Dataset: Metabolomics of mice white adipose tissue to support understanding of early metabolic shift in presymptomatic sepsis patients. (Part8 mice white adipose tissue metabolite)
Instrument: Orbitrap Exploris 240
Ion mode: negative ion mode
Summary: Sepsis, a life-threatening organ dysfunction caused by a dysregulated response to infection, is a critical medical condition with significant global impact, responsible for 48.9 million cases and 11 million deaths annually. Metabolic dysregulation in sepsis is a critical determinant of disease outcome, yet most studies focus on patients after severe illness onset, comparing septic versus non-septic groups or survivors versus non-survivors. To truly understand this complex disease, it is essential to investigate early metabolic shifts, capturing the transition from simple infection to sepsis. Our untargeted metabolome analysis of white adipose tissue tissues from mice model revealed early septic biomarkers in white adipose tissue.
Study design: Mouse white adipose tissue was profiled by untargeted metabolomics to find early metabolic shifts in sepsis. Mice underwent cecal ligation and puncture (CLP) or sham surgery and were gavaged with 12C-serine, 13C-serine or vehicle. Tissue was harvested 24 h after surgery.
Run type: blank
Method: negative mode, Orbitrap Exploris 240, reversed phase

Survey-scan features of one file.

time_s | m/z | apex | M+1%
596 | 223.901 | 1.3e5 | -
598 | 337.206 | 7.3e5 | 16
600 | 606.039 | 3.3e5 | 50
600 | 596.010 | 1.9e5 | 43
603 | 339.200 | 1.9e6 | 20
603 | 407.187 | 1.4e5 | -
603 | 68.996 | 1.3e6 | -
603 | 328.098 | 2.9e5 | 20
607 | 100.934 | 2.0e6 | -
609 | 223.902 | 1.4e5 | -
611 | 100.934 | 1.8e6 | -
616 | 100.934 | 1.9e6 | -
616 | 381.232 | 4.9e5 | 22
623 | 219.951 | 1.3e5 | -
626 | 100.934 | 2.0e6 | -
628 | 425.258 | 3.2e5 | 22
632 | 223.902 | 1.7e5 | -
633 | 100.934 | 2.0e6 | -
636 | 135.902 | 3.1e6 | -
637 | 469.285 | 1.7e5 | 26
645 | 100.934 | 2.0e6 | -
655 | 112.986 | 2.6e6 | -
655 | 145.931 | 3.0e6 | -
656 | 100.934 | 1.8e6 | -
657 | 219.950 | 1.2e5 | -
657 | 223.902 | 1.6e5 | -
666 | 100.934 | 2.1e6 | -
667 | 219.951 | 1.2e5 | -
669 | 68.996 | 1.1e6 | -
676 | 100.934 | 2.0e6 | -
686 | 100.934 | 2.0e6 | -
687 | 145.931 | 3.1e6 | -
687 | 219.951 | 1.4e5 | -
694 | 100.934 | 1.2e6 | -
703 | 123.902 | 2.9e5 | -
704 | 100.934 | 1.3e6 | -
707 | 100.934 | 2.2e6 | -
707 | 125.873 | 1.7e6 | -
707 | 200.859 | 1.3e5 | -
715 | 145.931 | 5.7e6 | -
715 | 135.902 | 3.8e6 | -
715 | 100.934 | 2.3e6 | -
715 | 352.853 | 7.0e5 | -
715 | 529.803 | 6.0e5 | -
715 | 515.823 | 1.9e5 | -
715 | 219.951 | 1.8e5 | -
715 | 223.902 | 1.6e5 | -
715 | 525.809 | 1.6e5 | -
715 | 338.874 | 1.5e5 | -
715 | 500.784 | 1.5e5 | -
717 | 100.934 | 2.0e6 | -
722 | 68.996 | 1.1e6 | -
722 | 112.986 | 2.5e6 | -
723 | 100.934 | 1.3e6 | -
730 | 219.951 | 1.2e5 | -
736 | 100.934 | 1.7e6 | -
736 | 125.873 | 1.5e6 | -
740 | 223.901 | 1.2e5 | -
743 | 223.901 | 1.6e5 | -
744 | 100.934 | 1.2e6 | -
747 | 135.902 | 2.9e6 | -
747 | 219.951 | 1.2e5 | -
753 | 219.951 | 1.1e5 | -
754 | 223.902 | 1.6e5 | -
757 | 100.934 | 2.1e6 | -
757 | 125.873 | 1.6e6 | -
774 | 223.902 | 1.5e5 | -
775 | 219.951 | 1.2e5 | -
776 | 100.934 | 2.1e6 | -
782 | 454.135 | 1.4e5 | -
782 | 464.164 | 1.3e5 | 40
785 | 100.934 | 1.9e6 | -
793 | 223.902 | 1.5e5 | -
794 | 68.996 | 1.1e6 | -
795 | 219.950 | 1.2e5 | -
796 | 223.901 | 1.4e5 | -
803 | 223.902 | 1.6e5 | -
806 | 100.934 | 1.9e6 | -
809 | 223.901 | 1.3e5 | -
810 | 219.951 | 1.2e5 | -
811 | 100.934 | 1.2e6 | -
816 | 100.934 | 2.1e6 | -
818 | 219.951 | 1.2e5 | -
826 | 100.934 | 1.9e6 | -
828 | 102.949 | 3.6e5 | -
831 | 100.934 | 1.3e6 | -
834 | 219.951 | 1.4e5 | -
837 | 223.902 | 1.5e5 | -
845 | 219.951 | 1.3e5 | -
845 | 145.931 | 3.1e6 | -
846 | 100.934 | 2.2e6 | -
856 | 100.934 | 2.2e6 | -
862 | 219.951 | 1.3e5 | -
865 | 460.213 | 1.8e5 | 26
865 | 450.184 | 1.5e5 | 29
866 | 100.934 | 2.5e6 | -
866 | 412.192 | 9.0e5 | 28
866 | 474.193 | 3.3e5 | -
866 | 464.164 | 2.5e5 | 27
866 | 425.170 | 2.3e5 | 30
866 | 383.190 | 1.7e5 | -
866 | 454.135 | 1.7e5 | -
868 | 145.931 | 3.0e6 | -
868 | 219.951 | 1.3e5 | -
878 | 145.931 | 2.9e6 | -
880 | 100.934 | 1.4e6 | -
883 | 219.951 | 1.1e5 | -
886 | 100.934 | 2.4e6 | -
888 | 219.951 | 1.2e5 | -
889 | 145.931 | 3.1e6 | -
896 | 100.934 | 2.6e6 | -
